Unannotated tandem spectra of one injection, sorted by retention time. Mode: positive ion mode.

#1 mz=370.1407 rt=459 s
[[159.1054, 66], [258.8966, 67], [295.1039, 66], [310.1189, 142], [311.1243, 131], [337.0169, 73], [338.1175, 310], [339.1187, 130], [356.1230, 66], [370.1420, 1000]]

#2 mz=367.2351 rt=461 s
[[96.0916, 99], [177.0833, 92], [192.0975, 92], [216.0596, 92], [255.0462, 92], [310.1300, 114], [323.2840, 92], [338.1184, 187], [365.2263, 96], [367.2379, 1000]]

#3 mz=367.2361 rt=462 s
[[111.0827, 67], [211.2424, 72], [237.9848, 67], [267.1039, 94], [310.1201, 333], [311.1308, 79], [338.1153, 230], [339.1192, 75], [365.1322, 72], [367.2381, 1000]]

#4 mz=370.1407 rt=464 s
[[203.0820, 18], [204.0787, 20], [267.1008, 17], [310.1207, 91], [311.1245, 24], [338.1152, 126], [339.1196, 72], [367.2335, 35], [368.2403, 15], [370.1442, 1000]]

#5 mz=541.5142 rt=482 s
[[137.1329, 111], [151.1476, 105], [211.2045, 1000], [212.2101, 144], [235.2434, 192], [253.2524, 723], [254.2547, 317], [271.2618, 600], [272.2635, 259], [297.2852, 162]]

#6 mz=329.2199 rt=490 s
[[164.1093, 49], [189.1243, 58], [217.1195, 53], [293.2408, 142], [299.2428, 74], [308.2197, 64], [309.2040, 59], [317.2467, 55], [327.2194, 148], [329.2203, 1000]]

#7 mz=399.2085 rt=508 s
[[60.9617, 17], [99.9869, 18], [114.1341, 20], [125.1348, 14], [135.9746, 16], [148.8410, 16], [220.9455, 17], [358.3025, 17], [397.2551, 15], [399.2101, 1000]]

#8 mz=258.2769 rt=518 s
[[101.0605, 76], [111.0763, 75], [122.0573, 71], [170.0775, 75], [180.9253, 76], [202.0424, 116], [218.1414, 78], [246.0839, 76], [256.2612, 118], [258.2778, 1000]]

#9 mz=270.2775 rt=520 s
[[95.0875, 48], [135.0550, 59], [140.0521, 49], [158.9398, 51], [201.0932, 56], [203.1785, 53], [212.1429, 93], [237.1474, 48], [238.1567, 50], [270.2790, 1000]]

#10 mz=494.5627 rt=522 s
[[207.1435, 95], [226.9616, 146], [243.9220, 90], [291.9832, 90], [294.9342, 103], [356.9007, 90], [419.1246, 103], [475.1641, 90], [492.9446, 95], [494.5672, 1000]]

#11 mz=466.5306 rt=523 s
[[170.9897, 50], [214.0951, 42], [226.9477, 73], [292.2076, 40], [333.2459, 41], [337.1665, 47], [353.2950, 44], [392.0701, 46], [401.1730, 43], [466.5325, 1000]]

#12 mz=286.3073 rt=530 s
[[220.9333, 56], [284.2959, 1000], [286.3102, 802]]

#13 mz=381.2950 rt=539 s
[[163.1192, 59], [174.9393, 56], [209.0354, 53], [272.3069, 58], [300.2812, 62], [305.2832, 81], [306.2909, 65], [350.6778, 64], [365.3269, 58], [381.2970, 1000]]

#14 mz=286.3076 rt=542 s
[[143.9484, 39], [146.1631, 40], [162.8245, 45], [171.1121, 42], [207.8946, 36], [220.9355, 103], [222.1424, 40], [245.8904, 36], [284.2979, 113], [286.3110, 1000]]

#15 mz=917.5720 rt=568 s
[[226.9478, 702], [227.9520, 734], [362.9077, 553], [378.8949, 532], [551.2606, 627], [552.2621, 575], [553.2851, 883], [607.2553, 532], [790.0020, 1000], [917.5754, 734]]

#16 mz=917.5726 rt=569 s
[[226.9512, 966], [430.9131, 523], [548.2374, 625], [551.2665, 761], [639.2668, 591], [675.8252, 545], [677.9807, 920], [790.0057, 1000], [799.2642, 591], [827.2427, 557]]

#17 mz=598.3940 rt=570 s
[[171.0468, 89], [173.1482, 81], [177.1068, 106], [182.0619, 81], [260.8983, 99], [367.3013, 99], [595.3639, 110], [595.8722, 112], [596.4185, 127], [598.3952, 1000]]

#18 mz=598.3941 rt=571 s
[[226.9505, 92], [320.1920, 56], [408.2882, 56], [562.3607, 64], [587.8958, 82], [591.9436, 54], [595.9131, 96], [596.2949, 53], [596.4229, 95], [598.3956, 1000]]

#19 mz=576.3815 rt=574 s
[[226.9495, 73], [243.1481, 51], [254.1530, 50], [288.9223, 53], [442.8736, 62], [560.6718, 53], [565.3945, 46], [573.3967, 51], [574.3989, 110], [576.3827, 1000]]

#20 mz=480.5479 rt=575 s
[[146.0858, 81], [187.0225, 81], [241.1847, 74], [343.0307, 101], [345.2421, 101], [397.1970, 78], [423.3102, 74], [438.5040, 74], [448.1457, 70], [480.5461, 1000]]

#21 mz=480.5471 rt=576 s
[[119.0441, 73], [405.2618, 79], [413.2818, 87], [441.3222, 94], [443.2909, 86], [462.4951, 73], [477.3265, 79], [478.5229, 89], [479.0455, 73], [480.5473, 1000]]

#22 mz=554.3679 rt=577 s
[[286.0960, 44], [417.7444, 43], [525.2941, 46], [528.4872, 51], [543.3784, 47], [543.8699, 59], [551.9327, 44], [552.3987, 56], [552.5950, 63], [554.3724, 1000]]

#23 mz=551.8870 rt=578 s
[[117.9609, 479], [151.0685, 386], [158.9622, 1000], [254.1472, 386], [303.8887, 378], [366.8973, 395], [417.7240, 370], [536.9988, 378], [543.3764, 462], [543.8824, 370]]

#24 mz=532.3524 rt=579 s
[[175.1366, 54], [226.9492, 100], [395.2253, 80], [400.9148, 57], [426.8067, 66], [521.8713, 111], [529.3248, 57], [529.3714, 57], [530.3841, 76], [532.3573, 1000]]

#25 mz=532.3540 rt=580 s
[[226.9501, 89], [320.1848, 58], [362.9152, 56], [396.7335, 52], [453.7967, 55], [503.8423, 58], [529.3753, 52], [530.3731, 106], [530.5249, 87], [532.3561, 1000]]

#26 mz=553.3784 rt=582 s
[[200.9433, 53], [390.3535, 61], [488.2099, 56], [536.9846, 62], [538.5076, 58], [542.8760, 56], [543.3823, 58], [550.6261, 91], [551.3823, 82], [553.3800, 1000]]

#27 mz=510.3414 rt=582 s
[[256.2563, 106], [308.8907, 119], [355.2125, 128], [398.2333, 113], [425.7504, 108], [471.7988, 148], [474.8295, 108], [508.5434, 333], [508.5806, 1000], [510.3419, 795]]

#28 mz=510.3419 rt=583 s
[[232.1445, 60], [243.1795, 66], [282.2646, 60], [306.9283, 57], [358.7735, 66], [374.8864, 106], [440.9084, 57], [477.3526, 71], [508.5776, 389], [510.3452, 1000]]

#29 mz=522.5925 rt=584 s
[[197.0781, 73], [214.1503, 85], [269.8426, 57], [454.9804, 56], [455.1248, 60], [471.8076, 63], [496.6938, 65], [519.3039, 94], [520.5699, 68], [522.5972, 1000]]

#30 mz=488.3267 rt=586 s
[[158.9598, 69], [362.7124, 94], [378.8563, 79], [388.2650, 73], [485.3362, 69], [485.3695, 99], [485.8256, 75], [486.3884, 75], [486.5102, 69], [488.3338, 1000]]

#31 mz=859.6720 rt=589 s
[[226.9499, 113], [362.9271, 57], [392.3271, 42], [441.3352, 1000], [442.3375, 255], [443.3464, 81], [566.8784, 68], [859.6801, 67]]

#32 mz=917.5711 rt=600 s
[[226.9503, 651], [242.9216, 302], [336.9435, 331], [505.2238, 314], [523.5873, 320], [551.2637, 541], [552.2770, 390], [830.5669, 326], [885.5468, 331], [917.5757, 1000]]

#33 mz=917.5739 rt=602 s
[[226.9531, 1000], [243.9400, 336], [362.9267, 336], [413.2607, 317], [451.3730, 279], [551.2686, 245], [552.2746, 234], [565.2449, 245], [639.2692, 340], [917.5822, 615]]

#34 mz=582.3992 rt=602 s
[[158.9618, 116], [214.1534, 46], [226.9503, 68], [265.2238, 48], [309.8958, 48], [362.9210, 87], [446.8886, 83], [471.1425, 42], [580.6288, 44], [582.4010, 1000]]

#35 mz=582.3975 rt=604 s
[[135.0525, 39], [161.1021, 42], [173.1616, 41], [243.1764, 37], [378.9102, 46], [446.8991, 39], [447.9207, 46], [526.4485, 42], [580.3561, 51], [582.4012, 1000]]

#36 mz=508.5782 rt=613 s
[[226.9495, 127], [242.9312, 60], [252.8763, 83], [306.8944, 170], [308.8943, 55], [413.2695, 49], [437.2260, 47], [439.1572, 48], [506.3156, 57], [508.5799, 1000]]

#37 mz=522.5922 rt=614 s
[[172.0661, 53], [184.8898, 72], [199.0999, 59], [268.3247, 56], [320.8603, 82], [436.2283, 67], [439.1428, 59], [519.1229, 77], [520.5904, 120], [522.5952, 1000]]

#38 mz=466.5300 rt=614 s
[[158.9698, 45], [199.0746, 52], [242.2837, 48], [283.8150, 47], [381.0752, 46], [383.2812, 45], [415.3805, 48], [421.1764, 53], [437.3513, 66], [466.5346, 1000]]

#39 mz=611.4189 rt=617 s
[[200.9463, 162], [226.9404, 93], [301.7172, 91], [362.9244, 155], [388.8688, 82], [541.8195, 86], [585.0834, 86], [609.0871, 127], [609.4443, 95], [611.4190, 1000]]

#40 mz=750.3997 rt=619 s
[[693.3470, 40], [709.3785, 1000], [710.3827, 490], [711.3785, 470], [712.3806, 180], [713.3809, 42]]

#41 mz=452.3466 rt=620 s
[[218.1825, 94], [226.9539, 120], [261.0139, 74], [297.9922, 82], [332.9192, 71], [337.8723, 91], [413.2781, 71], [413.3226, 62], [430.9366, 67], [452.3491, 1000]]

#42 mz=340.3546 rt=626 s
[[156.1320, 82], [158.9673, 78], [202.9996, 90], [229.9575, 100], [267.1524, 82], [295.0859, 80], [303.3096, 100], [338.3482, 54], [340.3563, 1000]]

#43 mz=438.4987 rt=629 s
[[186.2153, 70], [264.0937, 70], [303.2679, 72], [314.0327, 72], [371.1617, 351], [394.3786, 73], [399.2110, 86], [406.2131, 73], [406.7014, 72], [438.5024, 1000]]

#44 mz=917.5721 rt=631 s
[[226.9509, 682], [430.9191, 258], [551.2605, 324], [552.2681, 388], [566.2460, 230], [579.2654, 507], [607.2449, 208], [639.2816, 333], [830.5803, 194], [917.5731, 1000]]

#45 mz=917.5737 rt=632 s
[[226.9559, 427], [430.9048, 233], [547.2213, 173], [551.2694, 321], [579.2607, 233], [580.2621, 233], [607.2498, 299], [639.2744, 181], [851.5928, 181], [917.5773, 1000]]

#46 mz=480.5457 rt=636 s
[[107.9671, 37], [226.9493, 49], [227.9584, 37], [235.1292, 34], [240.2685, 43], [312.7159, 37], [441.3011, 41], [445.3208, 40], [451.2071, 38], [480.5514, 1000]]

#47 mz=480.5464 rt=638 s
[[296.9082, 44], [324.3696, 42], [346.9913, 46], [365.7251, 57], [413.2791, 40], [415.1219, 40], [424.8654, 58], [441.2947, 51], [442.3401, 41], [480.5506, 1000]]

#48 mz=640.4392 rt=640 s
[[190.0399, 37], [200.9594, 36], [226.9484, 79], [310.3026, 37], [326.0524, 38], [353.8979, 36], [443.2651, 43], [540.6492, 48], [638.3898, 38], [640.4442, 1000]]

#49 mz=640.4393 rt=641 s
[[158.9628, 103], [226.9493, 104], [283.2653, 107], [359.7659, 77], [362.9247, 84], [368.1488, 71], [446.9047, 74], [554.9012, 69], [633.6862, 68], [640.4440, 1000]]

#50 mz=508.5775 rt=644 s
[[155.1093, 59], [226.9514, 94], [252.8798, 99], [256.2933, 105], [278.3000, 59], [283.2788, 61], [384.9467, 59], [406.7941, 69], [412.9343, 59], [508.5790, 1000]]

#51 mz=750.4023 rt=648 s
[[226.9515, 164], [693.3535, 85], [709.3794, 1000], [710.3791, 579], [711.3795, 511], [712.3815, 330], [713.3755, 57], [746.8536, 82], [747.8568, 70], [750.4113, 58]]

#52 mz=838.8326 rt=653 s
[[150.9513, 85], [158.9642, 117], [226.9525, 1000], [362.9222, 205], [430.9144, 173], [566.8878, 266], [634.8766, 201], [702.8637, 227], [703.8701, 101], [703.9020, 98]]

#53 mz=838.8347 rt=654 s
[[158.9651, 185], [226.9508, 1000], [227.9528, 109], [294.9331, 94], [362.9236, 176], [430.9114, 156], [498.9015, 227], [566.8839, 396], [634.8699, 153], [770.8474, 86]]

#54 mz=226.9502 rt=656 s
[[90.9777, 85], [116.9538, 77], [143.9563, 188], [145.9516, 123], [154.9607, 90], [158.9630, 1000], [161.9674, 81], [162.9694, 81], [188.9030, 77], [225.1395, 107]]

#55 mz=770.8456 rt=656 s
[[158.9644, 233], [226.9519, 1000], [227.9606, 116], [233.2439, 132], [294.9344, 158], [362.9250, 166], [430.9153, 382], [498.8998, 471], [566.8881, 365], [634.8718, 221]]

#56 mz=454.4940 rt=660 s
[[109.0263, 60], [162.1853, 51], [226.9502, 112], [236.2901, 59], [258.2918, 51], [320.8636, 65], [385.1804, 56], [452.5162, 325], [452.7975, 57], [454.4982, 1000]]

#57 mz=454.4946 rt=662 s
[[227.2618, 86], [253.8778, 78], [261.0144, 78], [270.3205, 89], [362.9211, 85], [370.9725, 91], [452.3360, 94], [452.5183, 322], [452.7890, 111], [454.4962, 1000]]

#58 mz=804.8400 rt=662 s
[[150.1308, 88], [158.9669, 191], [226.9502, 1000], [283.2220, 89], [294.9405, 117], [362.9242, 179], [430.9130, 211], [446.9176, 96], [498.8976, 141], [802.5314, 91]]

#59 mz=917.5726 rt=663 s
[[226.9491, 312], [551.2632, 348], [552.2690, 214], [565.2435, 241], [579.2596, 434], [607.2539, 234], [639.2749, 389], [640.2880, 212], [885.5511, 211], [917.5779, 1000]]

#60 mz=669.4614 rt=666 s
[[158.9621, 53], [226.9520, 135], [294.9405, 35], [362.9266, 124], [430.9130, 67], [498.9007, 89], [667.0029, 33], [667.3975, 28], [667.4800, 32], [669.4657, 1000]]

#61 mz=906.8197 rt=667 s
[[158.9617, 251], [226.9505, 1000], [362.9217, 194], [430.9103, 136], [498.9017, 174], [566.8871, 182], [631.2428, 144], [634.8708, 292], [702.8674, 338], [770.8500, 144]]

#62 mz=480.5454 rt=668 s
[[226.2573, 104], [254.1946, 106], [256.2616, 81], [256.3026, 102], [258.2754, 88], [460.4430, 92], [462.4760, 106], [477.3917, 87], [478.5186, 83], [480.5471, 1000]]

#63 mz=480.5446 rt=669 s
[[107.9688, 46], [158.9621, 68], [226.0881, 46], [226.9531, 64], [243.9355, 41], [319.1921, 40], [369.1951, 37], [445.7733, 50], [478.4684, 43], [480.5455, 1000]]

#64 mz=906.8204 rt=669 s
[[226.9504, 1000], [362.9266, 183], [430.9122, 150], [498.8983, 171], [566.8925, 179], [587.2623, 125], [631.2609, 193], [634.8752, 198], [702.8517, 148], [770.8594, 214]]

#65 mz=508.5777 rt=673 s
[[206.2298, 73], [234.9004, 67], [253.2601, 77], [271.3295, 73], [282.3121, 147], [372.1637, 96], [444.7960, 80], [505.4250, 73], [506.4872, 80], [508.5799, 1000]]

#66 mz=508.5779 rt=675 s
[[81.8982, 44], [226.9485, 93], [255.1545, 43], [351.2264, 43], [439.1563, 117], [443.0099, 42], [474.2890, 42], [474.7789, 42], [506.5717, 59], [508.5813, 1000]]

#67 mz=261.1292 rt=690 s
[[85.1096, 73], [163.1219, 74], [187.0558, 64], [190.9825, 64], [218.1592, 68], [258.2740, 97], [259.0232, 105], [259.1018, 86], [259.2788, 67], [261.1314, 1000]]

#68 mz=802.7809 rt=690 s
[[153.8751, 99], [158.9676, 197], [197.2315, 113], [226.9505, 1000], [352.8404, 101], [353.9354, 107], [430.9163, 531], [498.9009, 218], [634.8834, 139], [689.5380, 122]]

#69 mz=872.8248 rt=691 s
[[158.9614, 261], [226.9509, 1000], [362.9285, 325], [430.9149, 269], [498.9034, 378], [566.8896, 404], [634.8677, 149], [702.8638, 404], [804.8347, 146], [869.7110, 154]]

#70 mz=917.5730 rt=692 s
[[226.9493, 157], [579.2584, 180], [580.2644, 108], [589.2400, 103], [607.2524, 112], [621.2682, 306], [622.2719, 123], [639.2779, 185], [640.2829, 99], [917.5790, 1000]]

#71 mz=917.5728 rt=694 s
[[226.9497, 104], [551.2588, 125], [552.2730, 98], [579.2598, 154], [580.2527, 88], [621.2671, 240], [622.2678, 128], [623.2534, 106], [639.2766, 203], [917.5748, 1000]]

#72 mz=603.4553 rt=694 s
[[158.9644, 98], [226.9480, 158], [266.9762, 72], [291.1958, 112], [362.9326, 72], [429.1200, 93], [430.9126, 98], [566.8907, 101], [601.5129, 90], [603.4562, 1000]]

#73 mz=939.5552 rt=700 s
[[226.9508, 1000], [430.9126, 203], [567.2303, 225], [573.2447, 229], [602.2448, 186], [617.2665, 216], [629.2448, 206], [661.2603, 405], [662.2688, 212], [939.5574, 769]]

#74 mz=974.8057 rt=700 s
[[226.9511, 1000], [362.9258, 167], [430.9129, 306], [494.5536, 141], [498.9012, 147], [566.8840, 161], [616.8111, 122], [702.8764, 273], [770.8488, 178], [838.8343, 209]]

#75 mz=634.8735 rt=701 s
[[158.9636, 201], [226.9512, 1000], [227.9512, 57], [294.9367, 173], [362.9252, 735], [430.9132, 813], [431.9151, 87], [432.9123, 60], [498.8987, 117], [566.8875, 78]]

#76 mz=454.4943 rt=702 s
[[216.9231, 79], [226.2754, 89], [232.0900, 79], [256.2932, 77], [318.9967, 81], [321.8752, 88], [424.6591, 93], [437.4802, 89], [452.5188, 1000], [454.4968, 259]]

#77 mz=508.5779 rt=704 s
[[168.9764, 98], [226.9503, 158], [256.2776, 93], [271.3260, 88], [371.1635, 305], [440.1697, 89], [441.1390, 132], [441.1682, 118], [506.3121, 84], [508.5808, 1000]]

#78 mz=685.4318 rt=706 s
[[362.9225, 7], [685.4362, 1000]]

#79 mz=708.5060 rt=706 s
[[439.1997, 203], [440.2088, 124], [495.2643, 1000], [496.2703, 256], [551.3266, 584], [552.3332, 176], [607.3940, 228], [663.4484, 588], [664.4511, 220], [708.5096, 573]]

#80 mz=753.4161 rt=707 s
[[158.9612, 93], [226.9491, 134], [685.4341, 1000], [686.4373, 563], [693.3390, 80], [709.3756, 202], [710.3739, 77], [711.3817, 261], [712.3867, 118], [753.4154, 214]]

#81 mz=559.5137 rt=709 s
[[158.9594, 103], [162.0967, 112], [226.9535, 168], [252.8770, 95], [517.2074, 99], [526.3173, 108], [527.4456, 108], [557.4380, 118], [557.4982, 286], [559.5141, 1000]]

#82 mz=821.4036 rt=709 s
[[158.0930, 78], [158.9620, 80], [163.1228, 125], [226.9519, 359], [282.1883, 86], [488.3316, 166], [566.8813, 76], [685.4332, 1000], [686.4409, 375], [753.4181, 86]]

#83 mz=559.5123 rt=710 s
[[158.9713, 59], [226.9519, 54], [362.9193, 50], [404.3612, 41], [420.8770, 58], [420.9001, 59], [422.8786, 51], [511.4296, 71], [557.4852, 62], [559.5143, 1000]]

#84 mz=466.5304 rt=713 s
[[226.9495, 52], [242.2314, 22], [256.2268, 19], [265.9604, 16], [271.3196, 14], [294.9453, 31], [346.2241, 15], [401.2265, 16], [463.7762, 14], [466.5346, 1000]]

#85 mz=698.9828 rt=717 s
[[158.9622, 123], [226.9512, 1000], [227.9562, 96], [312.2910, 74], [362.9251, 205], [430.9121, 367], [498.8972, 219], [561.0959, 91], [566.8913, 313], [698.9858, 260]]

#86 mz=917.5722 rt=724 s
[[158.9677, 233], [226.9518, 361], [521.2542, 243], [551.2690, 331], [552.2712, 287], [579.2631, 368], [580.2558, 260], [639.2818, 383], [885.5631, 213], [917.5814, 1000]]

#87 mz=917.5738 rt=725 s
[[226.9519, 209], [551.2612, 362], [552.2692, 342], [580.2666, 192], [607.2503, 139], [608.2469, 147], [623.2578, 144], [639.2789, 403], [640.2850, 166], [917.5754, 1000]]

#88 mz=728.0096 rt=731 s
[[226.9457, 61], [362.9247, 45], [685.4337, 1000], [686.4363, 637], [687.4436, 193], [728.0085, 116]]

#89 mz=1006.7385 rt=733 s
[[158.9632, 152], [226.9486, 1000], [227.9502, 128], [294.9425, 181], [362.9234, 298], [430.9183, 263], [498.8925, 166], [566.8850, 366], [605.7891, 130], [976.3555, 181]]

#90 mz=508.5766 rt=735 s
[[158.9663, 41], [226.9460, 81], [284.2914, 55], [371.1650, 41], [375.2085, 37], [412.1946, 37], [505.5759, 41], [506.4940, 47], [506.5355, 48], [508.5793, 1000]]

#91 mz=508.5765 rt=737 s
[[135.0804, 83], [197.9923, 82], [227.9671, 79], [238.9496, 76], [270.3170, 77], [360.3814, 79], [371.1582, 79], [464.5041, 75], [506.5619, 100], [508.5787, 1000]]

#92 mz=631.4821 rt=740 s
[[136.0586, 117], [158.9649, 619], [226.9508, 1000], [287.3099, 127], [294.9371, 181], [362.9265, 668], [363.9294, 163], [430.9139, 835], [498.9003, 167], [631.4861, 407]]

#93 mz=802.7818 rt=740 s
[[146.1153, 184], [158.9631, 168], [226.9510, 1000], [362.9258, 406], [426.9107, 121], [430.9146, 276], [498.9044, 274], [530.8291, 148], [634.8954, 106], [770.8532, 121]]

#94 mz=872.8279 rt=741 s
[[158.9617, 171], [226.9491, 1000], [362.9230, 306], [430.9174, 198], [498.9064, 165], [566.8890, 206], [593.2687, 208], [634.8755, 233], [702.8536, 240], [803.7951, 148]]

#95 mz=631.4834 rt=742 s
[[158.9644, 520], [226.9515, 1000], [294.9438, 163], [362.9268, 624], [430.9163, 884], [496.9120, 86], [498.8968, 94], [566.8853, 113], [628.7568, 161], [631.4827, 224]]

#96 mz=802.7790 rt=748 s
[[146.1156, 96], [158.9651, 234], [167.0726, 105], [226.9506, 1000], [362.9229, 441], [372.2387, 111], [430.9153, 356], [498.8940, 184], [634.8781, 176], [702.8560, 99]]

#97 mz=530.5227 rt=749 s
[[149.9482, 109], [158.9623, 121], [226.9521, 604], [333.1703, 96], [372.9458, 77], [430.9186, 201], [488.8799, 79], [495.8394, 84], [528.5462, 81], [530.5256, 1000]]

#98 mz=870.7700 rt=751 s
[[158.9624, 318], [217.1112, 112], [226.9520, 1000], [269.9609, 94], [333.2138, 99], [362.9202, 333], [430.9122, 342], [533.2491, 118], [566.8832, 172], [634.8774, 99]]

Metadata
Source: Cyanobacteria
Instrument: maXis
Preparation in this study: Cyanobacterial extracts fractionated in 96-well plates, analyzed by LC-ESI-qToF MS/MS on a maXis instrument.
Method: LC-ESI-qToF MS/MS, maXis
Dataset: Cyanobacteria
